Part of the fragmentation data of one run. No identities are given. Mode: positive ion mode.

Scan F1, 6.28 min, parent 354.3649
- LARGE, >50%: 354.365
- MEDIUM, 10-50%: 284.282
- SMALL, <10%: 71.051, 102.061, 109.073, 116.077, 158.133, 183.095, 230.127, 270.266, 285.286, 352.263

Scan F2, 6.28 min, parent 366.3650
- LARGE, >50%: 284.282
- MEDIUM, 10-50%: 285.286, 366.365
- SMALL, <10%: 88.045, 102.062

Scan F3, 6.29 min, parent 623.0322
- LARGE, >50%: 540.004, 623.032
- MEDIUM, 10-50%: 393.964, 413.971, 415.965, 455.984, 475.989, 477.985, 558.014
- SMALL, <10%: 289.930, 331.944, 351.951, 457.979, 541.006

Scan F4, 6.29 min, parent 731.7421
- LARGE, >50%: 366.365
- MEDIUM, 10-50%: 284.283, 367.368
- SMALL, <10%: 285.286, 368.372

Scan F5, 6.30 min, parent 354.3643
- LARGE, >50%: 354.363
- MEDIUM, 10-50%: 284.282
- SMALL, <10%: 88.044, 102.062, 116.082, 158.131, 172.149, 186.163, 257.175, 270.266, 285.284, 286.282, 352.196, 352.351

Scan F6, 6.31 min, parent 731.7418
- LARGE, >50%: 366.365
- MEDIUM, 10-50%: 284.282, 367.368
- SMALL, <10%: 285.286, 368.371

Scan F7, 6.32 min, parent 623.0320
- LARGE, >50%: 540.004, 623.032
- MEDIUM, 10-50%: 393.963, 413.971, 415.966, 455.983, 475.989, 477.985, 541.007, 558.015
- SMALL, <10%: 289.931, 331.943, 351.951, 457.978

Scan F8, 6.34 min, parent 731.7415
- LARGE, >50%: 366.365
- MEDIUM, 10-50%: 284.282, 367.368
- SMALL, <10%: 285.286, 368.372

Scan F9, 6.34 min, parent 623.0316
- LARGE, >50%: 540.004, 623.032
- MEDIUM, 10-50%: 393.964, 413.971, 415.966, 455.983, 475.989, 477.985, 541.007, 558.015
- SMALL, <10%: 289.931, 331.944, 351.951, 457.980

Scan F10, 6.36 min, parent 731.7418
- LARGE, >50%: 366.365
- MEDIUM, 10-50%: 284.282, 367.368
- SMALL, <10%: 285.286, 368.371

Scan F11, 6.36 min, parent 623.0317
- LARGE, >50%: 540.004, 623.032
- MEDIUM, 10-50%: 331.944, 393.963, 413.970, 415.966, 455.983, 475.990, 477.985, 541.006, 558.015
- SMALL, <10%: 289.930, 351.950, 457.981

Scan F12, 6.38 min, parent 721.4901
- LARGE, >50%: 721.489
- MEDIUM, 10-50%: 495.289
- SMALL, <10%: 105.041, 117.044, 311.248, 312.251, 467.257, 468.259, 496.293, 718.569, 718.655, 719.467, 719.509, 719.655

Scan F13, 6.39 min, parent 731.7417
- LARGE, >50%: 366.365
- MEDIUM, 10-50%: 284.282, 367.368
- SMALL, <10%: 285.286, 368.372

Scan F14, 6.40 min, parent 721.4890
- LARGE, >50%: 721.487
- MEDIUM, 10-50%: 495.288
- SMALL, <10%: 117.043, 119.058, 311.249, 352.350, 467.253, 473.307, 496.295, 718.524, 718.654, 719.468, 719.506, 719.654

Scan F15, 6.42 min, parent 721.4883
- LARGE, >50%: 721.488
- MEDIUM, 10-50%: 495.289, 718.654
- SMALL, <10%: 105.039, 117.044, 135.091, 441.123, 467.259, 468.262, 496.293, 599.569, 719.501, 719.575, 719.656

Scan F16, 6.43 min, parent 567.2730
- LARGE, >50%: 400.280
- MEDIUM, 10-50%: 72.010, 105.040, 106.004, 133.075, 245.211, 263.222, 401.282, 564.402
- SMALL, <10%: 133.041, 161.106, 173.111, 175.125, 402.278

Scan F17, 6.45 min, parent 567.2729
- LARGE, >50%: 400.280
- MEDIUM, 10-50%: 72.011, 106.003, 245.210, 263.223, 401.285
- SMALL, <10%: 83.053, 105.042, 147.093, 151.089, 173.109, 175.127, 308.284, 402.288

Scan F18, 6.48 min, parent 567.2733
- LARGE, >50%: 400.280
- MEDIUM, 10-50%: 72.011, 97.072, 106.004, 117.044, 123.088, 133.075, 181.139, 245.211, 263.223, 401.285
- SMALL, <10%: 173.110, 175.128, 264.228

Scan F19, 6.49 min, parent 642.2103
- LARGE, >50%: 355.061, 640.444
- MEDIUM, 10-50%: 223.046, 225.025, 237.064, 281.038, 284.997, 285.997, 299.048, 300.051, 356.061, 357.059, 359.018, 639.442

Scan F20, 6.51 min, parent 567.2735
- LARGE, >50%: 400.281
- MEDIUM, 10-50%: 72.011, 106.003, 109.073, 119.059, 135.092, 245.209, 263.222, 401.287, 564.402
- SMALL, <10%: 108.001, 153.103, 312.315, 402.278

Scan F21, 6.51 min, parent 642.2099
- LARGE, >50%: 237.064, 355.060, 640.444
- MEDIUM, 10-50%: 223.048, 238.064, 239.075, 281.038, 284.997, 299.050, 356.062, 357.059, 359.021, 371.092, 639.440

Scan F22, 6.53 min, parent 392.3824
- LARGE, >50%: 312.315, 392.382
- SMALL, <10%: 83.055, 97.071, 111.053, 111.089, 114.063, 121.075, 128.080, 135.092, 148.999, 149.111, 310.298, 313.319

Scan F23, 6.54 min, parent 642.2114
- LARGE, >50%: 237.063, 299.051, 355.060, 640.444
- MEDIUM, 10-50%: 223.046, 238.066, 281.040, 284.996, 300.050, 356.061, 357.058, 359.021, 371.093, 639.435

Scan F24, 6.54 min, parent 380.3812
- LARGE, >50%: 298.299
- MEDIUM, 10-50%: 299.302, 380.380
- SMALL, <10%: 184.113, 199.949, 284.282, 296.284, 300.304, 378.365

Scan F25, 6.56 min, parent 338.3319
- LARGE, >50%: 167.971
- MEDIUM, 10-50%: 256.249, 338.331
- SMALL, <10%: 83.054, 97.036, 97.073, 111.053, 121.073, 125.071, 135.092, 168.974, 169.968, 257.256, 336.171

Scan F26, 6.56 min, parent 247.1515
- LARGE, >50%: 124.061
- MEDIUM, 10-50%: 148.061, 165.092
- SMALL, <10%: 83.028, 107.031, 125.064, 189.093, 245.081

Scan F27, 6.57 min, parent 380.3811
- LARGE, >50%: 298.298
- MEDIUM, 10-50%: 299.303, 380.381
- SMALL, <10%: 88.044, 184.112, 284.278, 296.281, 378.366

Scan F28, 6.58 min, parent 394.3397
- LARGE, >50%: 394.340
- MEDIUM, 10-50%: 134.071
- SMALL, <10%: 135.074, 310.298, 312.315, 313.318, 322.242, 323.249, 324.256, 392.382

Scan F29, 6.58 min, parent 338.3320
- LARGE, >50%: 167.972, 256.249
- MEDIUM, 10-50%: 135.093, 169.968, 338.331
- SMALL, <10%: 95.056, 97.036, 107.057, 109.075, 121.076, 125.069, 149.109, 168.975, 257.252

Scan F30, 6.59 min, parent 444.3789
- LARGE, >50%: 256.249, 338.332
- MEDIUM, 10-50%: 107.021, 257.253, 339.336
- SMALL, <10%: 112.086, 167.972, 239.220, 258.261, 340.336, 444.379

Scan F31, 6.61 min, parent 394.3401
- LARGE, >50%: 394.340
- MEDIUM, 10-50%: 134.071
- SMALL, <10%: 135.075, 312.316, 313.318, 322.242, 323.249, 324.254

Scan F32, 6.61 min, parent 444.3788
- LARGE, >50%: 256.249, 338.332
- MEDIUM, 10-50%: 107.021, 112.085, 257.252, 339.335
- SMALL, <10%: 238.236, 340.339, 444.383

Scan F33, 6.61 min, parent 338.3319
- LARGE, >50%: 167.972, 256.249
- MEDIUM, 10-50%: 257.251, 338.330
- SMALL, <10%: 83.054, 97.071, 109.073, 121.074, 134.989, 135.091, 149.110, 168.976, 169.969, 336.172

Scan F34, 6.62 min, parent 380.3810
- LARGE, >50%: 298.299
- MEDIUM, 10-50%: 299.301, 380.380
- SMALL, <10%: 300.305

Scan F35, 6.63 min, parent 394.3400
- LARGE, >50%: 394.340
- MEDIUM, 10-50%: 134.071
- SMALL, <10%: 135.074, 322.243, 323.249, 324.253

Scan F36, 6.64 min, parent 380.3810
- LARGE, >50%: 298.298
- MEDIUM, 10-50%: 299.302, 380.379
- SMALL, <10%: 88.045, 102.062

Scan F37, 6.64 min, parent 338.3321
- LARGE, >50%: 167.972, 256.249
- MEDIUM, 10-50%: 95.054, 107.057, 111.053, 114.063, 257.251, 338.334
- SMALL, <10%: 83.055, 97.035, 121.073, 135.093, 139.087, 336.175

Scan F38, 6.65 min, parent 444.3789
- LARGE, >50%: 256.250, 338.332
- MEDIUM, 10-50%: 107.020, 257.252, 339.337
- SMALL, <10%: 83.056, 112.084, 148.998, 340.339, 444.375

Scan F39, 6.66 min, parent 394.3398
- LARGE, >50%: 394.340
- MEDIUM, 10-50%: 134.071
- SMALL, <10%: 135.075, 322.243, 323.249, 324.254

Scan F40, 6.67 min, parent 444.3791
- LARGE, >50%: 256.249, 338.331
- MEDIUM, 10-50%: 107.021, 257.255, 339.336
- SMALL, <10%: 83.052, 97.070, 109.075, 112.086, 148.999, 203.075, 274.272, 442.368, 444.377

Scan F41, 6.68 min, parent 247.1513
- LARGE, >50%: 124.061
- MEDIUM, 10-50%: 125.065, 148.062, 165.092
- SMALL, <10%: 83.028, 186.096

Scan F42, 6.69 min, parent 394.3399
- LARGE, >50%: 394.340
- MEDIUM, 10-50%: 134.072
- SMALL, <10%: 135.074, 322.242, 323.250, 324.252

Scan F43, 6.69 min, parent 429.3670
- LARGE, >50%: 165.069
- MEDIUM, 10-50%: 149.074, 163.089, 177.071, 191.087, 205.106, 429.366
- SMALL, <10%: 137.073, 166.071, 173.110, 175.088, 219.119, 233.137, 247.154

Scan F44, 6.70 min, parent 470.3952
- LARGE, >50%: 364.348
- MEDIUM, 10-50%: 107.021, 282.267, 365.353, 470.395
- SMALL, <10%: 83.053, 97.034, 97.075, 109.073, 112.084, 121.073, 149.109, 265.235, 366.355

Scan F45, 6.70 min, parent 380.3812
- LARGE, >50%: 298.299
- MEDIUM, 10-50%: 299.301, 380.382
- SMALL, <10%: 102.063, 300.307

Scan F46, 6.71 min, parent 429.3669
- LARGE, >50%: 165.069
- MEDIUM, 10-50%: 149.073, 163.090, 166.072, 177.070, 191.087, 205.103, 429.366
- SMALL, <10%: 137.071, 175.091, 187.091, 201.109, 219.121, 233.136

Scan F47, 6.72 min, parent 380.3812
- LARGE, >50%: 298.299
- MEDIUM, 10-50%: 299.302, 380.380
- SMALL, <10%: 88.045, 166.101, 213.967

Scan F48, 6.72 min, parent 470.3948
- LARGE, >50%: 364.349
- MEDIUM, 10-50%: 107.021, 112.084, 365.352, 470.396
- SMALL, <10%: 83.052, 100.082, 121.073, 135.090, 139.088, 247.228, 282.268, 366.356, 388.314

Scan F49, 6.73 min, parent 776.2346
- LARGE, >50%: 355.061
- MEDIUM, 10-50%: 223.046, 281.037, 284.999, 299.051, 300.050, 356.061, 357.058, 359.020, 360.020, 371.093, 372.092, 429.084, 773.520

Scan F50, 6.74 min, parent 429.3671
- LARGE, >50%: 165.069
- MEDIUM, 10-50%: 149.072, 163.090, 166.072, 177.071, 191.087, 205.104, 429.366
- SMALL, <10%: 95.054, 137.071, 159.095, 175.092, 187.090, 219.121

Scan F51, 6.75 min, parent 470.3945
- LARGE, >50%: 364.349
- MEDIUM, 10-50%: 107.021, 365.353, 470.394
- SMALL, <10%: 83.055, 95.055, 97.071, 112.085, 114.064, 139.085, 170.129, 247.229, 282.266, 366.357

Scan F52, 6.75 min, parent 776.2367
- LARGE, >50%: 299.049, 355.062
- MEDIUM, 10-50%: 223.047, 281.038, 284.996, 300.051, 311.246, 356.062, 357.057, 359.020, 371.093, 373.083, 429.084, 495.289

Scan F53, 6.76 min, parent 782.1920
- LARGE, >50%: 495.291, 779.530, 782.191
- MEDIUM, 10-50%: 299.049, 356.062, 357.056, 496.290, 780.534
- SMALL, <10%: 284.999, 301.046, 311.245, 355.063, 358.061, 359.020

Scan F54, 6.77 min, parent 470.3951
- LARGE, >50%: 364.349
- MEDIUM, 10-50%: 107.020, 282.262, 365.352, 470.395
- SMALL, <10%: 83.054, 112.083, 123.090, 135.090, 139.088, 149.105, 170.135, 247.227, 468.365

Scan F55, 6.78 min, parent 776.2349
- LARGE, >50%: 355.061
- MEDIUM, 10-50%: 223.046, 284.997, 299.049, 300.052, 356.063, 357.060, 359.019, 360.021, 371.092, 429.083, 495.289, 773.523
- SMALL, <10%: 167.035

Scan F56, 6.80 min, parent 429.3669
- LARGE, >50%: 165.069
- MEDIUM, 10-50%: 149.072, 163.089, 166.072, 177.069, 191.087, 205.104, 429.367
- SMALL, <10%: 95.056, 135.055, 137.071, 173.109, 175.092, 219.120

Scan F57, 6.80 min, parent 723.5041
- LARGE, >50%: 723.505
- MEDIUM, 10-50%: 495.287
- SMALL, <10%: 117.042, 173.110, 231.102, 285.232, 311.246, 469.274, 470.276, 496.292, 497.302, 720.505, 720.660, 721.670

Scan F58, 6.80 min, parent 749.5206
- LARGE, >50%: 749.521
- MEDIUM, 10-50%: 495.290
- SMALL, <10%: 105.040, 117.041, 119.059, 127.012, 243.068, 311.248, 473.315, 496.293, 497.296, 746.682, 747.523, 747.686

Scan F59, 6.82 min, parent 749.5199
- LARGE, >50%: 749.520
- MEDIUM, 10-50%: 495.290
- SMALL, <10%: 237.208, 311.248, 312.249, 313.258, 473.302, 496.291, 497.290, 746.683, 746.764, 747.501, 747.551, 747.676

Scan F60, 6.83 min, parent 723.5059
- LARGE, >50%: 723.506
- MEDIUM, 10-50%: 311.247, 469.274, 495.290
- SMALL, <10%: 117.042, 237.204, 285.235, 312.251, 470.282, 496.294, 497.309, 547.467, 720.655, 721.668

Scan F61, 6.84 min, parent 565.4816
- LARGE, >50%: 311.247
- MEDIUM, 10-50%: 237.206, 312.249, 547.472, 548.473
- SMALL, <10%: 81.038, 95.054, 97.070, 123.090, 135.091, 149.109, 219.194, 563.306, 565.477

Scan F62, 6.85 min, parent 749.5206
- LARGE, >50%: 749.520
- MEDIUM, 10-50%: 495.290
- SMALL, <10%: 117.041, 127.013, 145.025, 237.207, 311.249, 312.252, 473.306, 496.293, 497.296, 746.685, 747.548, 747.689

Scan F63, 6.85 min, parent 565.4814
- LARGE, >50%: 311.247
- MEDIUM, 10-50%: 237.204, 312.250, 547.471
- SMALL, <10%: 81.038, 95.056, 97.071, 109.073, 121.074, 123.091, 135.092, 219.197, 548.474, 565.482

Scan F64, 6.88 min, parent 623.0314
- LARGE, >50%: 540.004, 623.031
- MEDIUM, 10-50%: 331.944, 393.963, 413.970, 415.966, 455.983, 475.990, 477.985, 558.015
- SMALL, <10%: 289.931, 351.951, 457.978, 541.007

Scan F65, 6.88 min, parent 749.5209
- LARGE, >50%: 749.520
- MEDIUM, 10-50%: 495.289
- SMALL, <10%: 117.044, 119.058, 135.090, 203.039, 237.208, 311.247, 312.251, 473.309, 496.292, 746.679, 747.537, 747.683

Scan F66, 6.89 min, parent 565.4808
- LARGE, >50%: 311.247
- MEDIUM, 10-50%: 135.094, 219.193, 237.205, 312.251, 547.471, 548.474
- SMALL, <10%: 95.056, 121.074, 123.093, 149.110, 163.127, 563.298, 565.485

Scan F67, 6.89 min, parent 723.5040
- LARGE, >50%: 723.503
- MEDIUM, 10-50%: 117.042, 311.246, 469.269, 495.289
- SMALL, <10%: 119.058, 135.093, 355.090, 362.338, 497.298, 547.468, 720.657, 721.489, 721.652

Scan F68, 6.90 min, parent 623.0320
- LARGE, >50%: 540.004, 623.032
- MEDIUM, 10-50%: 331.944, 393.964, 413.970, 415.966, 455.982, 475.990, 477.986, 558.015
- SMALL, <10%: 289.931, 351.951, 457.979, 541.007

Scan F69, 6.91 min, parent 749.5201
- LARGE, >50%: 749.521
- MEDIUM, 10-50%: 495.289
- SMALL, <10%: 117.042, 145.027, 237.207, 311.249, 312.251, 473.305, 496.294, 497.293, 746.691, 746.745, 747.481, 747.688

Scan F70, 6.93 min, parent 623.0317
- LARGE, >50%: 540.004, 623.032
- MEDIUM, 10-50%: 331.945, 393.963, 413.970, 415.966, 455.983, 475.989, 477.986, 558.016
- SMALL, <10%: 289.931, 351.951, 457.978, 541.006

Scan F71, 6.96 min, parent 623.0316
- LARGE, >50%: 540.004, 623.032
- MEDIUM, 10-50%: 331.943, 393.964, 413.971, 415.966, 455.983, 475.990, 477.985, 558.015
- SMALL, <10%: 289.931, 351.952, 457.979, 541.007

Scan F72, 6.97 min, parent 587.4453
- LARGE, >50%: 287.223
- MEDIUM, 10-50%: 163.126, 165.105, 191.123, 288.228, 319.215, 558.014, 587.447
- SMALL, <10%: 173.109, 255.198, 269.211, 285.210, 301.205, 475.983

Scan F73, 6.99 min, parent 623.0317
- LARGE, >50%: 540.004, 623.032
- MEDIUM, 10-50%: 393.963, 413.972, 415.967, 455.983, 475.990, 477.985, 558.015
- SMALL, <10%: 289.931, 331.944, 351.951, 457.978, 541.007

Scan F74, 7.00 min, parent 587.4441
- LARGE, >50%: 287.223
- MEDIUM, 10-50%: 163.124, 165.106, 173.112, 191.122, 255.194, 269.214, 288.229, 319.217, 558.013, 587.449
- SMALL, <10%: 159.095, 245.213, 285.207

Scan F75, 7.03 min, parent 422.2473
- LARGE, >50%: 114.101
- MEDIUM, 10-50%: 420.413, 422.249
- SMALL, <10%: 97.072, 105.041, 115.104, 123.087, 133.075, 184.116, 223.077, 363.168, 420.273

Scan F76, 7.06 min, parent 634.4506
- LARGE, >50%: 313.263
- MEDIUM, 10-50%: 304.161, 314.267, 396.213, 634.449
- SMALL, <10%: 95.057, 109.073, 239.221, 305.165, 315.271, 322.170, 378.201, 397.214, 616.440

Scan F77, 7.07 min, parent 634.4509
- LARGE, >50%: 313.263
- MEDIUM, 10-50%: 304.162, 314.266, 396.214, 634.453
- SMALL, <10%: 239.221, 305.166, 322.174, 378.204, 379.205, 397.215, 616.439, 617.439, 631.488

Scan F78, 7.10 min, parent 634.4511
- LARGE, >50%: 313.263
- MEDIUM, 10-50%: 304.162, 314.266, 396.214, 634.454
- SMALL, <10%: 95.056, 109.072, 257.236, 305.168, 322.176, 378.203, 397.217, 616.438, 632.444

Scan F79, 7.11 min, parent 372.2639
- LARGE, >50%: 372.263
- MEDIUM, 10-50%: 162.015
- SMALL, <10%: 98.031, 148.001, 149.006, 150.012, 176.032, 190.051, 204.065, 218.082, 246.118, 284.995

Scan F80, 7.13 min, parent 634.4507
- LARGE, >50%: 313.263
- MEDIUM, 10-50%: 304.162, 314.267, 396.214, 634.447
- SMALL, <10%: 239.225, 257.236, 305.166, 315.265, 322.171, 378.202, 397.218, 616.439, 632.617

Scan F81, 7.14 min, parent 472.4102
- LARGE, >50%: 284.281, 366.364
- MEDIUM, 10-50%: 107.021, 285.286, 367.368, 472.410
- SMALL, <10%: 95.054, 112.085, 206.137, 286.287, 400.157, 402.158, 469.303, 470.313

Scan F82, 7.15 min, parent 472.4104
- LARGE, >50%: 284.283, 366.364
- MEDIUM, 10-50%: 107.021, 285.286, 367.371
- SMALL, <10%: 112.085, 134.072, 368.371, 400.157, 401.168, 402.153, 469.311, 470.321, 472.409

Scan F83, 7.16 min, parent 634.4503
- LARGE, >50%: 313.262
- MEDIUM, 10-50%: 314.263, 634.454
- SMALL, <10%: 225.057, 257.232, 304.160, 322.171, 323.174, 352.164, 378.201, 396.211, 631.486, 632.452, 632.606

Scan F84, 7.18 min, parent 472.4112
- LARGE, >50%: 284.282, 366.365
- MEDIUM, 10-50%: 107.021, 285.286, 367.369, 472.409
- SMALL, <10%: 108.023, 112.084, 134.071, 211.990, 400.159, 402.155, 403.156

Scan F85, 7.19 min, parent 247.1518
- LARGE, >50%: 124.061
- MEDIUM, 10-50%: 107.031, 148.064
- SMALL, <10%: 83.031, 125.062, 165.092

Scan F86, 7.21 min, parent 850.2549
- LARGE, >50%: 355.061
- MEDIUM, 10-50%: 223.046, 281.037, 284.996, 299.051, 300.052, 356.061, 357.060, 359.020, 360.022, 371.094, 372.093, 373.085, 429.083

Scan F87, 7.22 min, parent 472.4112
- LARGE, >50%: 284.283, 366.364
- MEDIUM, 10-50%: 107.020, 112.085, 285.285, 367.367, 472.410
- SMALL, <10%: 113.086, 206.138, 286.289, 400.155, 401.161, 402.155, 469.311

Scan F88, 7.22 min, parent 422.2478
- LARGE, >50%: 114.100
- MEDIUM, 10-50%: 115.104, 422.249
- SMALL, <10%: 85.060, 109.073, 167.974, 237.094

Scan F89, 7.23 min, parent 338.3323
- LARGE, >50%: 256.248
- MEDIUM, 10-50%: 83.052, 121.074, 135.092, 257.254, 338.333
- SMALL, <10%: 81.037, 88.044, 97.072, 99.053, 107.058, 109.073, 163.125, 207.190

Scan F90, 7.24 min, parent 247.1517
- LARGE, >50%: 124.061
- MEDIUM, 10-50%: 148.063, 165.090
- SMALL, <10%: 83.029, 107.031, 125.063, 149.070

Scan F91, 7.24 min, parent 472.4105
- LARGE, >50%: 284.281, 366.365
- MEDIUM, 10-50%: 107.021, 112.084, 285.286, 367.369, 472.413
- SMALL, <10%: 134.070, 206.132, 286.293, 400.156, 402.157, 469.307, 470.313

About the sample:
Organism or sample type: Moorena bouillonii
MS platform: impact HD
Material: cyanobacterial biomass
Extract: dichloromethane-methanol (2:1)
Latitude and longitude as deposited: 13.65 N, 144.85 E
Setting: Guam
Shrimp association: nonshrimp
Study: Moorena bouillonii extracts
Keywords: Cyanobacterium, Moorena bouillonii
Repository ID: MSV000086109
